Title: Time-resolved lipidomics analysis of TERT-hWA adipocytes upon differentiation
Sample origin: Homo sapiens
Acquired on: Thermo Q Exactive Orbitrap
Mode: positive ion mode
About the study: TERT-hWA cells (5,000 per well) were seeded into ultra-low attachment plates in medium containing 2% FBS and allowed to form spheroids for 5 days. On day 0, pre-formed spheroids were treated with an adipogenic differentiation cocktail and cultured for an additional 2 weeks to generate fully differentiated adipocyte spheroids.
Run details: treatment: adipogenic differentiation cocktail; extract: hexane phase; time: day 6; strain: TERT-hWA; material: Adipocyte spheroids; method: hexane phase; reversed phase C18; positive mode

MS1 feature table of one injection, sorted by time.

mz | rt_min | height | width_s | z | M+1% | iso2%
268.1547 | 0.36 | 9.9e3 | 11 | - | - | -
258.9078 | 0.36 | 9.3e3 | 19 | - | - | -
287.2005 | 0.36 | 9.2e3 | 24 | - | - | -
326.9679 | 0.36 | 9.0e3 | 21 | - | - | -
447.8309 | 0.41 | 1.1e4 | 13 | - | - | -
500.8255 | 0.41 | 9.6e3 | 24 | - | - | -
365.3460 | 0.45 | 1.2e4 | 27 | - | - | -
257.1903 | 0.45 | 9.0e3 | 27 | - | - | -
306.1914 | 0.50 | 1.3e4 | 30 | - | - | -
457.2338 | 0.50 | 9.1e3 | 19 | - | - | -
274.1415 | 0.54 | 1.0e4 | 30 | - | - | -
484.8017 | 0.59 | 1.0e4 | 11 | - | - | -
293.2883 | 0.63 | 1.1e4 | 16 | - | - | -
420.2603 | 0.63 | 9.0e3 | 35 | - | - | -
261.2428 | 0.68 | 8.7e3 | 19 | - | - | -
253.1912 | 0.77 | 2.5e5 | 8 | - | - | -
556.8605 | 0.77 | 2.4e5 | 8 | - | - | -
410.8565 | 0.77 | 2.2e5 | 11 | - | - | -
624.8475 | 0.77 | 1.9e5 | 13 | - | - | -
546.8316 | 0.77 | 1.8e5 | 13 | - | - | -
457.2777 | 0.77 | 1.7e5 | 8 | - | - | -
478.8440 | 0.77 | 1.5e5 | 11 | - | - | -
252.1612 | 0.77 | 1.5e5 | 8 | - | - | -
422.8821 | 0.77 | 1.4e5 | 13 | - | - | -
335.1254 | 0.77 | 1.4e5 | 19 | - | - | -
412.8534 | 0.77 | 1.2e5 | 11 | - | - | -
342.8690 | 0.77 | 1.1e5 | 13 | - | - | -
379.2496 | 0.77 | 9.5e4 | 13 | - | - | -
490.8694 | 0.77 | 9.2e4 | 13 | - | - | -
354.8946 | 0.77 | 8.7e4 | 16 | - | - | -
251.1647 | 0.77 | 7.2e4 | 46 | - | - | -
281.1598 | 0.81 | 2.4e5 | 8 | - | - | -
298.2035 | 0.81 | 2.4e5 | 13 | - | - | -
301.1412 | 0.81 | 2.3e5 | 19 | - | - | -
566.8889 | 0.81 | 2.2e5 | 13 | - | - | -
474.2912 | 0.81 | 1.9e5 | 11 | - | - | -
634.8762 | 0.81 | 1.3e5 | 13 | - | - | -
383.2044 | 0.81 | 1.2e5 | 16 | - | - | -
386.2550 | 0.81 | 9.4e4 | 13 | - | - | -
259.1520 | 0.81 | 7.4e4 | 13 | - | - | -
408.9198 | 0.81 | 6.3e4 | 13 | - | - | -
296.2069 | 0.85 | 2.6e5 | 13 | - | - | -
400.2544 | 0.85 | 2.6e5 | 11 | - | - | -
416.2858 | 0.85 | 2.4e5 | 11 | - | - | -
252.1808 | 0.85 | 2.1e5 | 13 | - | - | -
260.1859 | 0.85 | 2.1e5 | 11 | - | - | -
356.1918 | 0.85 | 1.9e5 | 13 | - | - | -
326.1801 | 0.85 | 1.7e5 | 11 | - | - | -
306.2281 | 0.85 | 1.7e5 | 19 | - | - | -
296.1704 | 0.85 | 1.6e5 | 11 | - | - | -
269.1369 | 0.85 | 1.6e5 | 11 | - | - | -
348.1420 | 0.85 | 1.2e5 | 13 | - | - | -
398.2551 | 0.85 | 1.0e5 | 11 | - | - | -
257.1362 | 0.85 | 8.8e4 | 13 | - | - | -
276.2171 | 0.85 | 8.5e4 | 16 | - | - | -
260.1495 | 0.85 | 8.3e4 | 24 | - | - | -
288.1807 | 0.85 | 7.9e4 | 22 | - | - | -
282.2079 | 0.85 | 7.8e4 | 16 | - | - | -
258.2067 | 0.85 | 7.2e4 | 24 | - | - | -
258.1703 | 0.85 | 6.8e4 | 16 | - | - | -
280.1755 | 0.85 | 6.2e4 | 19 | - | - | -
271.1531 | 0.85 | 4.7e4 | 27 | - | - | -
336.2382 | 0.85 | 4.6e4 | 30 | - | - | -
628.8597 | 0.85 | 4.1e4 | 16 | - | - | -
384.2958 | 0.90 | 2.5e5 | 8 | - | - | -
369.2599 | 0.90 | 2.3e5 | 11 | - | - | -
278.1601 | 0.90 | 2.0e5 | 11 | - | - | -
280.2121 | 0.90 | 1.7e5 | 16 | - | - | -
293.1962 | 0.90 | 1.6e5 | 16 | - | - | -
310.2227 | 0.90 | 1.6e5 | 14 | - | - | -
302.1595 | 0.90 | 1.6e5 | 8 | - | - | -
294.1549 | 0.90 | 1.4e5 | 16 | - | - | -
288.2172 | 0.90 | 1.3e5 | 22 | - | - | -
278.1966 | 0.90 | 1.0e5 | 11 | - | - | -
262.1652 | 0.90 | 9.9e4 | 19 | - | - | -
295.2278 | 0.90 | 9.8e4 | 16 | - | - | -
282.2279 | 0.90 | 8.7e4 | 16 | - | - | -
318.2278 | 0.90 | 8.3e4 | 35 | - | - | -
272.2223 | 0.90 | 8.0e4 | 24 | - | - | -
354.2488 | 0.90 | 7.1e4 | 19 | - | - | -
338.2534 | 0.90 | 7.0e4 | 19 | - | - | -
350.2542 | 0.90 | 6.1e4 | 24 | - | - | -
315.1777 | 0.90 | 5.7e4 | 11 | - | - | -
324.2027 | 0.90 | 5.3e4 | 24 | - | - | -
276.1808 | 0.90 | 4.9e4 | 24 | - | - | -
316.1752 | 0.90 | 4.7e4 | 14 | - | - | -
307.1878 | 0.90 | 4.1e4 | 14 | - | - | -
300.1422 | 0.95 | 2.1e5 | 8 | - | - | -
400.3063 | 0.95 | 2.0e5 | 8 | - | - | -
330.1914 | 0.95 | 1.7e5 | 16 | - | - | -
290.1964 | 0.95 | 8.3e4 | 38 | - | - | -
360.2746 | 0.95 | 6.0e4 | 11 | - | - | -
306.1913 | 0.95 | 4.8e4 | 24 | - | - | -
300.7796 | 0.95 | 4.8e4 | 19 | - | - | -
337.2341 | 0.95 | 4.8e4 | 11 | - | - | -
274.1650 | 0.95 | 4.5e4 | 32 | - | - | -
338.2177 | 0.95 | 3.3e4 | 19 | - | - | -
300.2535 | 0.99 | 2.2e5 | 11 | - | - | -
376.0602 | 0.99 | 1.6e5 | 11 | - | - | -
302.1965 | 0.99 | 1.2e5 | 35 | - | - | -
